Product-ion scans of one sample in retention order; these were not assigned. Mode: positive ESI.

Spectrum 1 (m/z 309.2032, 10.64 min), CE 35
Mass, intensity
221.2107, 999
110.9613, 474
291.3299, 338
251.2954, 268
262.9168, 224
290.6943, 200
267.9073, 135
264.8643, 118
249.1353, 116
172.9290, 112
233.0188, 95
136.9649, 90
217.0981, 88
175.0367, 80
293.0607, 74
193.1273, 70
231.1328, 68
265.8593, 61

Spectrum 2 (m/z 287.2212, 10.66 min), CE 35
Mass, intensity
174.8785, 999
224.9383, 615
163.0156, 512
218.9792, 443
268.7166, 424
231.0946, 372
245.2628, 314
229.1596, 289
125.0201, 274
240.9511, 267
111.1180, 226
222.8836, 201
199.0950, 197
106.9701, 181
161.1421, 169
188.9035, 165
246.1341, 137
187.0743, 119

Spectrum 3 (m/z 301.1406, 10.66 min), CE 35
Mass, intensity
254.9234, 999
232.9208, 991
259.9958, 312
283.1616, 214
245.1238, 189
284.0211, 51
169.0024, 50
230.9525, 43
223.0456, 42
187.1517, 38
273.1188, 38
188.9979, 35
95.9291, 34
164.9500, 30
197.2023, 27
167.1615, 26

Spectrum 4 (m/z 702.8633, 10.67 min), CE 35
Mass, intensity
566.8816, 999
430.9140, 388
634.9976, 244
498.7365, 170
634.3099, 131
566.0786, 85
617.2879, 31
642.9266, 27
226.9870, 21

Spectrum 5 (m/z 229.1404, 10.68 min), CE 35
Mass, intensity
211.0515, 999
146.8645, 289
187.9709, 267
160.9848, 173
129.0031, 158
193.0449, 122
155.0603, 87
186.9752, 58
159.0086, 49
182.9345, 32
171.0777, 31
169.1374, 29
173.1464, 25
175.0329, 24
99.0757, 24
191.0447, 23

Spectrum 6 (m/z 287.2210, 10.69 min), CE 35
Mass, intensity
269.1945, 999
241.0850, 819
175.0301, 487
225.0555, 440
218.8817, 387
222.9193, 331
270.0500, 313
199.1320, 300
111.0314, 271
213.1581, 260
203.1835, 239
245.0968, 185
229.1287, 182
151.1892, 180
171.2161, 164
230.9944, 147
163.0995, 142
181.1049, 120

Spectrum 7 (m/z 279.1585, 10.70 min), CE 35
Mass, intensity
205.0466, 999
148.9792, 426
232.9084, 166
261.2198, 146
211.0375, 91
167.0466, 77
221.1476, 64
226.9327, 48
237.2103, 28
162.9629, 26
235.1759, 23
238.1426, 22
197.2358, 20

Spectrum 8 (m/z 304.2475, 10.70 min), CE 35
Mass, intensity
286.7990, 999
236.8582, 223
285.9009, 217
262.8697, 184
236.0054, 72
199.2231, 68
280.8253, 32
261.1081, 29
263.8959, 28
90.9961, 22
198.2459, 21

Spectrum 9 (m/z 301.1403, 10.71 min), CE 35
Mass, intensity
254.7946, 999
283.0964, 928
232.9567, 717
259.9125, 515
245.1399, 264
231.0125, 139
223.1821, 133
241.1919, 127
197.0408, 115
173.1629, 103
285.1692, 77
265.1269, 74
157.0651, 65
204.9822, 56
121.0086, 52
284.1001, 47
227.1457, 45
239.1302, 43

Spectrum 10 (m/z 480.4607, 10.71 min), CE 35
Mass, intensity
468.9290, 999
463.3299, 453
411.6702, 333
433.8535, 332
392.0818, 304
343.7291, 280
434.8421, 150
438.8652, 150

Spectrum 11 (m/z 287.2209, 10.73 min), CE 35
Mass, intensity
269.2206, 999
174.8579, 616
223.0028, 359
225.0504, 356
241.0072, 263
199.1685, 202
229.2211, 192
110.9065, 183
149.1447, 154
212.9350, 149
187.1302, 137
270.2137, 137
124.8318, 137
184.9628, 127
218.8988, 118
203.2223, 108
259.8739, 102
165.1649, 98

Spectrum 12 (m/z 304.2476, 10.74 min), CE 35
Mass, intensity
287.0238, 999
262.9222, 519
286.2992, 469
236.8153, 115
199.0326, 85
235.9704, 61
280.9003, 58
281.8987, 48
158.9686, 47
287.9992, 40
110.9552, 29
178.2279, 27
241.0178, 26
187.0184, 24
91.0269, 23
301.0691, 23
288.7032, 21
172.1418, 20

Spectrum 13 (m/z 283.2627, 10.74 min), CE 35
Mass, intensity
265.1761, 999
247.2773, 523
135.1016, 243
94.9699, 220
149.0237, 195
108.8985, 184
241.1432, 117
120.9812, 112
267.0912, 110
163.1705, 79
123.0255, 71
209.1564, 70
151.1492, 58
164.9854, 56
185.0219, 55
177.1717, 52
213.1604, 49
107.0932, 49

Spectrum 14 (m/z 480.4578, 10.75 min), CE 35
Mass, intensity
435.4713, 999
412.2409, 978
350.0212, 963
434.5338, 811
416.9469, 771
327.1381, 604
198.1311, 595
421.3087, 481
391.1196, 439
444.4329, 400

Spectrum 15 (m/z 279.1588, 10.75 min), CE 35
Mass, intensity
204.8949, 999
148.9651, 237
261.1075, 98
221.1335, 70
232.9866, 44
237.1889, 38
166.8751, 34
237.9412, 27
201.0102, 26
223.0153, 22

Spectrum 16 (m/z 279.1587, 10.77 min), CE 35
Mass, intensity
204.9731, 999
148.8740, 325
261.1046, 112
221.0484, 94
233.0018, 56
166.9762, 49
235.1310, 41

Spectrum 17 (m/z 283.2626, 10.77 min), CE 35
Mass, intensity
265.2265, 999
247.3081, 565
95.0435, 196
109.1250, 185
241.1589, 179
135.1367, 135
149.0638, 124
266.9677, 89
191.1752, 80
163.1095, 79
177.1756, 75
120.9856, 71
123.1366, 68
107.0184, 67
82.9926, 67
96.9986, 66
236.9344, 59
125.0266, 50

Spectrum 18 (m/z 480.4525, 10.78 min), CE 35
Mass, intensity
452.8208, 999
462.9676, 755
324.2164, 536
454.2602, 469
436.9279, 390
412.1849, 380
425.8537, 362
421.1268, 361
379.7597, 313
419.2393, 282
421.9301, 274

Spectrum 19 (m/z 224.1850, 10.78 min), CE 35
Mass, intensity
207.1028, 999
182.8232, 775
208.0189, 196
206.1205, 61
200.8917, 41
178.1142, 29

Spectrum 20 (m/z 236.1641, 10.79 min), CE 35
Mass, intensity
165.9851, 999
151.0561, 87
221.1534, 32

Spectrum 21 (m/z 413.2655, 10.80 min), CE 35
Mass, intensity
301.1547, 999
189.0127, 99
171.0286, 47
320.9614, 20

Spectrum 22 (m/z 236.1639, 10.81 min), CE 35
Mass, intensity
166.0160, 999
151.0298, 78
221.1486, 34

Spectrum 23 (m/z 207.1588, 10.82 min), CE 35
Mass, intensity
151.0652, 999
132.9592, 482
145.0663, 365
89.0084, 235
189.1235, 107
165.1778, 48
166.0378, 35
161.1210, 31
191.1393, 29
107.0028, 25

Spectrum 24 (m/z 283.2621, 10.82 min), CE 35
Mass, intensity
265.2057, 999
247.2977, 411
135.1349, 175
109.0716, 158
94.9819, 138
163.0972, 80
177.2097, 78
123.1487, 72
111.0181, 70
266.9449, 69
241.1833, 68
96.9822, 66
151.1238, 65
237.1185, 49
241.9763, 47
191.1527, 45
120.9580, 42
169.1332, 39

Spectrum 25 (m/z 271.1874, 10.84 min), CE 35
Mass, intensity
253.2361, 999
147.1185, 241
225.0046, 191
230.0552, 176
229.2568, 130
200.7961, 112
215.1186, 111
212.0444, 105
159.1887, 103
211.0527, 84
235.0532, 77
196.9758, 70
175.1319, 58
187.1784, 56
256.1227, 53
84.9354, 50
227.0224, 46
243.1749, 44

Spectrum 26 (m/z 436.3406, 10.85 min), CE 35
Mass, intensity
390.9987, 999
417.8986, 50
395.1619, 32
279.1407, 20

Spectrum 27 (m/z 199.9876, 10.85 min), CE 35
Mass, intensity
158.9335, 999
183.0713, 165
182.0081, 34
96.9472, 22
181.0921, 22
111.0365, 21

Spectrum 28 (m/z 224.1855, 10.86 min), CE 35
Mass, intensity
207.0804, 999
182.9107, 963
208.0252, 346
177.9547, 72
204.1667, 42
200.8440, 39
210.0346, 34

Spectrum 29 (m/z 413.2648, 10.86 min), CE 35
Mass, intensity
301.1620, 999
188.9932, 186
395.1053, 110
293.0998, 36
367.0321, 22

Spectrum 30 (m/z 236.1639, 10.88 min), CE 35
Mass, intensity
165.9916, 999
151.0782, 88
221.0577, 31

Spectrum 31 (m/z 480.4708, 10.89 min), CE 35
Mass, intensity
422.5105, 999
463.1393, 688
461.9953, 579
437.4483, 468
434.2946, 246
409.2545, 219
434.9360, 214
332.1823, 176
439.0136, 113

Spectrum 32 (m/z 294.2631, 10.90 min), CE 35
Mass, intensity
249.1484, 999
252.8603, 63
275.9393, 55
276.9474, 31

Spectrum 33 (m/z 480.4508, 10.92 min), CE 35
Mass, intensity
461.7701, 999
390.0335, 899
420.9615, 644
434.9686, 634
411.3080, 364
408.1950, 352
463.1614, 339
438.0962, 282
452.0074, 265
442.5015, 236
439.1649, 236
464.2166, 235
222.9537, 212
432.9163, 150

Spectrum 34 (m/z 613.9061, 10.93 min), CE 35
Mass, intensity
554.6769, 999
597.1274, 836
358.0403, 795
371.3057, 375
255.1201, 349
584.2281, 280
534.4331, 249
355.9212, 200

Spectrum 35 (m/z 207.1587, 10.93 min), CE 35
Mass, intensity
150.9880, 999
132.9778, 536
145.0401, 396
88.9872, 177
189.1152, 157
161.0018, 39
190.9498, 30
106.9791, 27
164.9842, 23
147.0084, 21

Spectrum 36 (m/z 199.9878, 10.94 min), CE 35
Mass, intensity
158.9496, 999
183.0543, 270
182.1149, 64
98.0292, 40
83.0871, 26
97.0217, 24
83.9732, 24
111.0830, 24
176.9564, 23

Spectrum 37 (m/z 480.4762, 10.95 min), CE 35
Mass, intensity
433.9632, 999
421.1283, 956
465.2705, 375
435.3089, 373
439.2467, 372
389.9985, 210
461.9145, 144
451.8968, 136
391.8347, 125

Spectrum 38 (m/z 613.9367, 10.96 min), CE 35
Mass, intensity
357.8796, 999
301.0985, 519
597.8841, 482
569.6460, 434
526.3633, 308
355.1079, 246

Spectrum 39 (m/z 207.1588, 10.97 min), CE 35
Mass, intensity
150.9723, 999
133.1001, 572
144.9742, 372
88.9371, 174
189.0790, 157
118.9943, 35
190.9596, 33
106.9957, 30
160.9990, 30
136.9297, 24

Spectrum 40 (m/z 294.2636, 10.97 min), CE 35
Mass, intensity
248.9695, 999
275.9032, 42
252.9924, 42
252.3022, 25

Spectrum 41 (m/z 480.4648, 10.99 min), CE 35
Mass, intensity
451.9657, 999
438.9976, 929
392.0299, 885
434.3248, 775
281.1640, 470
417.1089, 453
420.8445, 385
462.0034, 374
462.7115, 353
318.1885, 334
368.0518, 333
267.9422, 294
396.4292, 275
456.3231, 254
461.1051, 195
445.1944, 175

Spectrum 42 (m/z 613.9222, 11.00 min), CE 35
Mass, intensity
597.4534, 999
252.0162, 630
228.0841, 444
358.9377, 405
358.1622, 357
413.4973, 344
531.9804, 222

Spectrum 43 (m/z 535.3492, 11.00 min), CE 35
Mass, intensity
519.3568, 999
281.0413, 399
266.9444, 75
489.0998, 22
436.9864, 21

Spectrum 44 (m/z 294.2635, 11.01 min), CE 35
Mass, intensity
249.0646, 999
276.0034, 60
253.0877, 25

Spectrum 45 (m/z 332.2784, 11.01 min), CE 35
Mass, intensity
313.8553, 999
290.7999, 330
314.8698, 276
286.8889, 215
296.8426, 203
309.8266, 179
302.7130, 177
303.8615, 151
175.1030, 139
255.9324, 105
254.7763, 99
273.0615, 92
286.0329, 84
289.7431, 64
288.9913, 57
106.8705, 49
226.9503, 48
253.9034, 42

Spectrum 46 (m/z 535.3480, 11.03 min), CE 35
Mass, intensity
519.2499, 999
280.9406, 289
267.0385, 221
299.0577, 79
493.9791, 34
264.9646, 27

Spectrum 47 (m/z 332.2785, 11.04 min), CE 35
Mass, intensity
313.8860, 999
273.0739, 209
286.0900, 179
287.0123, 96
288.8898, 86
253.9763, 84
316.3941, 69
256.0897, 69
239.7876, 68
241.1023, 48
117.1327, 31
177.0188, 25
199.1916, 25
288.0319, 25

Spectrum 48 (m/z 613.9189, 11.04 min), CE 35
Mass, intensity
597.1685, 999
299.2407, 539
553.1183, 380
598.1079, 280
508.2269, 239
578.3152, 214

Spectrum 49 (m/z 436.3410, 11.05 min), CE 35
Mass, intensity
392.0907, 999
390.8121, 73
396.0683, 72
419.2143, 72
391.4720, 55
280.1300, 37
149.1238, 35
344.3993, 26
402.3552, 22

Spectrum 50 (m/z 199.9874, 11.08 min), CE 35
Mass, intensity
158.9697, 999
183.0342, 199
182.1266, 76
111.1284, 28
82.9868, 28
163.0980, 24
181.1834, 21
80.9818, 20

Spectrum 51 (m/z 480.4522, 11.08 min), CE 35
Mass, intensity
462.0117, 999
433.9754, 751
451.9241, 518
452.7674, 500
441.7216, 497
462.8565, 344
421.6968, 330
353.2985, 290
456.8904, 252
400.9685, 251
195.0171, 155
367.9114, 136

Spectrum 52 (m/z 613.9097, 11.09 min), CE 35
Mass, intensity
595.5805, 999
596.3453, 779
586.7850, 527
466.9591, 383
221.8499, 311
271.0457, 253
570.3432, 196
577.4959, 167
358.0187, 165
597.2270, 119
305.1976, 105

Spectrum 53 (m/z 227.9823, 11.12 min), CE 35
Mass, intensity
186.8713, 999
209.1976, 61
210.0729, 30
191.1376, 23

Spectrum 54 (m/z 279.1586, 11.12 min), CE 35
Mass, intensity
204.8740, 999
149.0247, 268
261.0754, 122
237.9420, 63
166.8820, 56
233.0905, 38
235.1417, 28
221.0851, 26
262.9383, 25
251.2610, 23

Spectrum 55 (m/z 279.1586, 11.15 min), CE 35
Mass, intensity
149.0480, 999
261.1790, 305
166.9874, 181
237.8362, 178
243.2733, 124
232.9632, 82
221.1385, 72
237.1082, 72
222.9377, 69
235.2437, 57
193.0018, 49
153.0615, 37
220.0948, 32
155.0975, 31
219.0096, 29
264.2180, 29
208.9166, 28
94.9485, 25

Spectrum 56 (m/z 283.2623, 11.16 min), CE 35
Mass, intensity
265.2276, 999
247.3058, 459
267.1424, 191
95.0159, 191
135.1141, 178
149.0658, 172
108.9600, 115
120.9626, 115
123.1248, 86
165.1664, 70
107.0309, 70
81.0383, 69
237.0212, 62
169.1729, 60
96.9604, 59
157.1150, 53
177.0537, 52
139.1664, 50

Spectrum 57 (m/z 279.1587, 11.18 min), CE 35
Mass, intensity
204.8116, 999
148.9293, 243
166.9671, 44
237.9250, 33
261.1042, 31
221.0756, 30
223.0023, 21
237.0886, 21

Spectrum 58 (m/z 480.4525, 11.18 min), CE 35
Mass, intensity
461.9475, 999
463.1140, 686
424.0831, 391
404.7351, 304
306.0361, 227
436.8578, 214
390.0890, 159
445.1292, 153
435.2515, 125
464.9825, 117
433.7634, 105
269.2171, 104
358.9493, 97
393.0933, 96
438.9081, 83
407.0179, 77

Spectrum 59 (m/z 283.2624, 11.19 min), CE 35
Mass, intensity
265.2426, 999
247.2729, 515
95.0153, 207
109.0210, 204
135.1118, 190
149.1075, 151
163.0893, 101
267.0141, 96
151.0354, 82
106.9702, 77
241.2689, 64
213.0628, 59
136.9762, 54
96.9848, 54
121.0686, 51
191.0818, 51
167.1147, 49
165.1826, 49

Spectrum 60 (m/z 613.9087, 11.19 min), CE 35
Mass, intensity
358.0253, 999
476.1073, 364
357.3156, 364
223.1957, 280
595.9761, 254
356.3603, 252

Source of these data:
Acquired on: LTQ-FT (Thermo Fisher Scientific)
Run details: a blank or control run
Data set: LC-MS analysis of parsley
Repository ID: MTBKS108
